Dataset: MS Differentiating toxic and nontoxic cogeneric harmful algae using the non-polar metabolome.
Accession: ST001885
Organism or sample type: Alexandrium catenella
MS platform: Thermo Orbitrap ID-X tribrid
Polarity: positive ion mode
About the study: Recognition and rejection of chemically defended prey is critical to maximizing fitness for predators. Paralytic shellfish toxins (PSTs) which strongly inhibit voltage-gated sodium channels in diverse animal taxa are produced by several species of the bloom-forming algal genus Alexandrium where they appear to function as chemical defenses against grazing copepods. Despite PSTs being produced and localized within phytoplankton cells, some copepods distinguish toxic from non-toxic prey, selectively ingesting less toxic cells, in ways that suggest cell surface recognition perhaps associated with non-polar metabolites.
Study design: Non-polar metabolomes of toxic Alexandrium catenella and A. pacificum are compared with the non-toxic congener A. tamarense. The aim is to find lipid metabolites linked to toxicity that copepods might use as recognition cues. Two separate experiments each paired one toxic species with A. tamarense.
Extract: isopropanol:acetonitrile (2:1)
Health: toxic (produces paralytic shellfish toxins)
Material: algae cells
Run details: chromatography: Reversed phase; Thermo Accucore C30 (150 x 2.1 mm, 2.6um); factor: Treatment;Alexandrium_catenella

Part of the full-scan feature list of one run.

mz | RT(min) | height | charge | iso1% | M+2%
1591.175 | 7.56 | 4.3e5 | 1 | 110 | -
545.457 | 7.56 | 4.0e5 | - | - | -
795.648 | 7.57 | 3.5e6 | 1 | 49 | 16
818.724 | 7.57 | 2.6e6 | 1 | 57 | 21
980.770 | 7.57 | 1.9e6 | 1 | 73 | -
846.754 | 7.57 | 8.0e5 | - | - | -
910.699 | 7.57 | 5.0e5 | - | - | -
1739.413 | 7.58 | 2.2e6 | 1 | 91 | -
829.712 | 7.58 | 1.3e6 | - | - | -
1587.350 | 7.58 | 1.1e6 | 1 | 103 | 106
1563.351 | 7.58 | 6.4e5 | - | - | -
1470.077 | 7.58 | 4.3e5 | 1 | 135 | -
1538.184 | 7.58 | 4.3e5 | - | - | -
1744.367 | 7.58 | 4.3e5 | 1 | 141 | -
819.648 | 7.59 | 2.3e6 | 1 | 59 | -
881.734 | 7.59 | 1.4e6 | - | - | -
495.441 | 7.59 | 1.2e6 | 1 | 38 | -
882.755 | 7.59 | 1.0e6 | 1 | 87 | -
1564.354 | 7.59 | 1.0e6 | - | - | -
1612.354 | 7.59 | 8.8e5 | - | - | -
1713.397 | 7.59 | 8.0e5 | 1 | 117 | -
896.770 | 7.59 | 3.3e6 | 1 | 63 | -
1689.397 | 7.59 | 2.5e6 | 1 | 146 | 66
938.781 | 7.59 | 1.5e6 | 1 | 75 | -
1642.321 | 7.59 | 1.2e6 | 1 | 106 | 83
1618.321 | 7.59 | 1.1e6 | 1 | 108 | 79
1694.352 | 7.59 | 9.3e5 | 1 | 94 | 48
595.472 | 7.59 | 8.5e5 | - | - | -
913.650 | 7.59 | 5.6e5 | - | - | -
1668.337 | 7.60 | 3.0e6 | 1 | 102 | 84
828.708 | 7.60 | 3.0e6 | - | - | -
726.661 | 7.60 | 1.8e6 | 1 | 35 | -
898.750 | 7.60 | 9.2e5 | 1 | 42 | -
861.637 | 7.60 | 9.1e5 | 1 | 59 | -
869.723 | 7.60 | 5.4e5 | - | - | -
1529.102 | 7.60 | 4.5e5 | 1 | 119 | -
549.488 | 7.60 | 4.5e5 | - | - | -
752.677 | 7.61 | 3.2e6 | 1 | 39 | -
802.692 | 7.61 | 1.1e6 | 1 | 73 | -
923.790 | 7.61 | 5.1e5 | - | - | -
836.771 | 7.61 | 4.8e5 | - | - | -
796.740 | 7.61 | 4.5e5 | - | - | -
900.744 | 7.62 | 1.3e6 | 1 | 65 | -
894.812 | 7.62 | 1.1e6 | - | - | -
1721.372 | 7.62 | 7.4e5 | 1 | 64 | -
822.755 | 7.62 | 7.3e5 | 1 | 52 | -
1770.384 | 7.62 | 6.8e5 | - | - | -
1791.444 | 7.63 | 2.8e6 | 1 | 123 | 91
1765.428 | 7.63 | 2.7e6 | 1 | 130 | 99
1715.412 | 7.63 | 2.6e6 | 1 | 103 | -
1741.424 | 7.63 | 1.8e6 | - | - | -
1797.403 | 7.63 | 8.0e5 | 1 | 72 | -
823.823 | 7.63 | 6.8e5 | - | - | -
897.694 | 7.64 | 3.9e6 | 1 | 67 | 22
1893.491 | 7.65 | 3.9e6 | 1 | 105 | 102
1817.460 | 7.65 | 2.6e6 | 1 | 124 | 97
972.783 | 7.65 | 2.5e6 | - | - | -
1843.474 | 7.65 | 2.3e6 | 1 | 138 | 103
920.769 | 7.65 | 2.2e6 | - | - | -
1867.475 | 7.65 | 2.0e6 | 1 | 149 | 97
1024.833 | 7.65 | 1.4e6 | 1 | 60 | -
736.718 | 7.65 | 8.7e5 | - | - | -
989.699 | 7.65 | 5.5e5 | - | - | -
1527.087 | 7.65 | 4.1e5 | - | - | -
997.805 | 7.66 | 4.2e6 | 1 | 28 | 27
996.801 | 7.66 | 4.1e6 | - | - | -
1920.510 | 7.66 | 2.0e6 | 1 | 69 | -
1041.858 | 7.66 | 1.6e6 | - | - | -
904.739 | 7.66 | 1.5e6 | 1 | 77 | 23
995.781 | 7.66 | 1.4e6 | - | - | -
1849.435 | 7.66 | 1.2e6 | 1 | 33 | -
1898.446 | 7.66 | 1.0e6 | 1 | 115 | 81
1822.416 | 7.66 | 7.3e5 | 1 | 116 | -
956.770 | 7.66 | 6.3e5 | - | - | -
1848.431 | 7.66 | 6.1e5 | - | - | -
984.801 | 7.66 | 6.1e5 | 1 | 74 | -
934.787 | 7.66 | 5.1e5 | - | - | -
1873.434 | 7.66 | 5.0e5 | - | - | -
936.823 | 7.66 | 4.1e5 | - | - | -
1070.817 | 7.67 | 4.2e6 | 1 | 81 | 48
910.807 | 7.67 | 2.5e6 | 1 | 48 | -
987.821 | 7.67 | 1.3e6 | - | - | -
948.801 | 7.67 | 9.9e5 | 1 | 80 | -
1772.397 | 7.67 | 8.6e5 | 1 | 113 | 63
963.684 | 7.67 | 6.1e5 | - | - | -
915.763 | 7.67 | 5.6e5 | - | - | -
772.649 | 7.68 | 2.7e6 | 1 | 41 | -
1742.431 | 7.68 | 1.5e6 | - | - | -
848.770 | 7.68 | 8.4e5 | - | - | -
279.159 | 7.68 | 6.0e5 | - | - | -
1020.802 | 7.68 | 4.7e5 | - | - | -
922.698 | 7.68 | 4.4e5 | - | - | -
1496.093 | 7.68 | 4.0e5 | - | - | -
913.669 | 7.68 | 3.9e5 | - | - | -
778.692 | 7.69 | 2.1e6 | 1 | 60 | -
1525.421 | 7.69 | 1.2e6 | 1 | 111 | 105
1364.424 | 7.69 | 9.8e5 | 1 | 107 | -
1569.489 | 7.69 | 6.2e5 | 1 | 102 | -
1747.388 | 7.69 | 5.6e5 | - | - | -
870.755 | 7.70 | 3.9e6 | 1 | 67 | 17
821.663 | 7.70 | 3.6e6 | 1 | 58 | 19
1667.413 | 7.70 | 1.6e6 | 1 | 113 | -
1132.854 | 7.70 | 1.3e6 | 1 | 81 | -
1647.357 | 7.70 | 5.7e5 | - | - | -
1673.372 | 7.70 | 5.4e5 | - | - | -
1670.423 | 7.70 | 4.6e5 | - | - | -
1775.414 | 7.70 | 3.9e5 | - | - | -
854.724 | 7.70 | 3.4e6 | 1 | 61 | -
1572.124 | 7.70 | 3.0e6 | 1 | 93 | 61
1641.398 | 7.70 | 1.6e6 | 1 | 128 | -
939.820 | 7.70 | 1.6e6 | - | - | -
1458.078 | 7.70 | 1.2e6 | 1 | 102 | 51
1433.015 | 7.70 | 9.0e5 | 1 | 137 | -
1616.386 | 7.70 | 8.2e5 | - | - | -
873.693 | 7.70 | 5.4e5 | - | - | -
984.823 | 7.70 | 5.0e5 | - | - | -
1698.056 | 7.70 | 3.9e5 | - | - | -
880.739 | 7.71 | 2.5e6 | 1 | 64 | -
1799.418 | 7.71 | 5.7e5 | 1 | 74 | -
1748.398 | 7.71 | 5.3e5 | - | - | -
1158.870 | 7.71 | 3.9e5 | - | - | -
1794.463 | 7.72 | 4.2e6 | 1 | 58 | -
923.710 | 7.72 | 3.7e6 | 1 | 67 | 38
1743.442 | 7.72 | 2.4e6 | 1 | 114 | -
949.726 | 7.72 | 2.2e6 | 1 | 63 | -
1769.453 | 7.72 | 1.6e6 | - | - | -
973.805 | 7.72 | 9.4e5 | 1 | 49 | -
1771.466 | 7.72 | 8.0e5 | - | - | -
974.818 | 7.73 | 1.3e6 | 1 | 97 | -
978.849 | 7.73 | 5.7e5 | - | - | -
1021.797 | 7.74 | 2.5e6 | - | - | -
824.771 | 7.74 | 2.5e6 | 1 | 82 | -
1023.821 | 7.74 | 2.4e6 | - | - | -
1971.538 | 7.74 | 1.9e6 | 1 | 141 | -
824.734 | 7.74 | 1.1e6 | - | - | -
1717.429 | 7.75 | 2.2e6 | 1 | 113 | -
1845.489 | 7.75 | 2.2e6 | 1 | 123 | -
1050.849 | 7.75 | 1.7e6 | 1 | 66 | -
173.449 | 7.75 | 1.4e6 | - | - | -
623.504 | 7.75 | 1.4e6 | - | - | -
794.724 | 7.75 | 8.9e5 | - | - | -
1951.481 | 7.75 | 8.6e5 | 1 | 84 | -
989.700 | 7.75 | 5.7e5 | - | - | -
836.771 | 7.76 | 3.5e6 | 1 | 62 | 18
850.786 | 7.76 | 2.0e6 | 1 | 86 | -
1691.413 | 7.76 | 1.6e6 | 1 | 123 | -
1924.462 | 7.76 | 1.1e6 | 1 | 88 | 62
1147.852 | 7.76 | 8.6e5 | - | - | -
769.711 | 7.76 | 8.0e5 | - | - | -
1900.462 | 7.76 | 7.1e5 | - | - | -
1041.713 | 7.76 | 5.8e5 | - | - | -
977.401 | 7.76 | 4.6e5 | - | - | -
1022.817 | 7.77 | 3.9e6 | - | - | -
999.741 | 7.77 | 3.8e6 | 1 | 75 | 31
1024.833 | 7.77 | 2.9e6 | 1 | 93 | -
745.632 | 7.77 | 1.2e6 | - | - | -
672.596 | 7.77 | 1.1e6 | - | - | -
771.648 | 7.77 | 8.9e5 | - | - | -
1010.817 | 7.77 | 8.9e5 | - | - | -
982.785 | 7.77 | 7.3e5 | - | - | -
495.441 | 7.77 | 6.7e5 | - | - | -
1851.166 | 7.77 | 5.4e5 | - | - | -
1847.497 | 7.78 | 1.8e6 | - | - | -
1134.869 | 7.78 | 1.5e6 | 1 | 75 | -
1592.386 | 7.78 | 1.5e6 | - | - | -
1893.492 | 7.78 | 1.2e6 | 1 | 131 | -
1011.820 | 7.78 | 1.0e6 | - | - | -
1009.797 | 7.78 | 9.2e5 | - | - | -
1868.479 | 7.78 | 5.8e5 | - | - | -
361.222 | 7.78 | 5.2e5 | - | - | -
947.710 | 7.78 | 4.6e5 | - | - | -
372.319 | 7.78 | 4.1e5 | - | - | -
1770.463 | 7.80 | 2.4e6 | 1 | 58 | -
1745.451 | 7.80 | 2.1e6 | - | - | -
986.817 | 7.80 | 1.8e6 | 1 | 85 | -
1796.475 | 7.80 | 1.6e6 | - | - | -
1000.833 | 7.80 | 1.6e6 | 1 | 70 | -
1472.093 | 7.80 | 1.2e6 | 1 | 73 | 47
1438.443 | 7.80 | 1.0e6 | 1 | 99 | -
911.790 | 7.80 | 5.7e5 | - | - | -
750.559 | 7.80 | 5.1e5 | - | - | -
1719.443 | 7.81 | 4.0e6 | 1 | 99 | 68
1693.428 | 7.81 | 2.9e6 | 1 | 130 | 77
1643.413 | 7.81 | 2.6e6 | 1 | 115 | -
1617.398 | 7.81 | 1.9e6 | 1 | 130 | -
924.802 | 7.81 | 1.6e6 | 1 | 79 | -
1440.443 | 7.81 | 1.5e6 | 1 | 105 | 69
1824.431 | 7.81 | 9.4e5 | 1 | 141 | 92
279.159 | 7.81 | 6.8e5 | - | - | -
1122.848 | 7.81 | 4.6e5 | - | - | -
820.739 | 7.81 | 2.0e6 | 1 | 76 | 24
1725.403 | 7.81 | 1.2e6 | - | - | -
848.771 | 7.81 | 1.1e6 | 1 | 57 | -
1699.387 | 7.81 | 9.4e5 | - | - | -
889.668 | 7.81 | 6.3e5 | - | - | -
1622.353 | 7.81 | 6.0e5 | 1 | 136 | 79
847.679 | 7.82 | 3.4e6 | 1 | 69 | 22
804.708 | 7.82 | 3.4e6 | 1 | 63 | 18
1600.440 | 7.82 | 1.2e6 | 1 | 106 | -
1568.386 | 7.82 | 9.6e5 | 1 | 85 | -
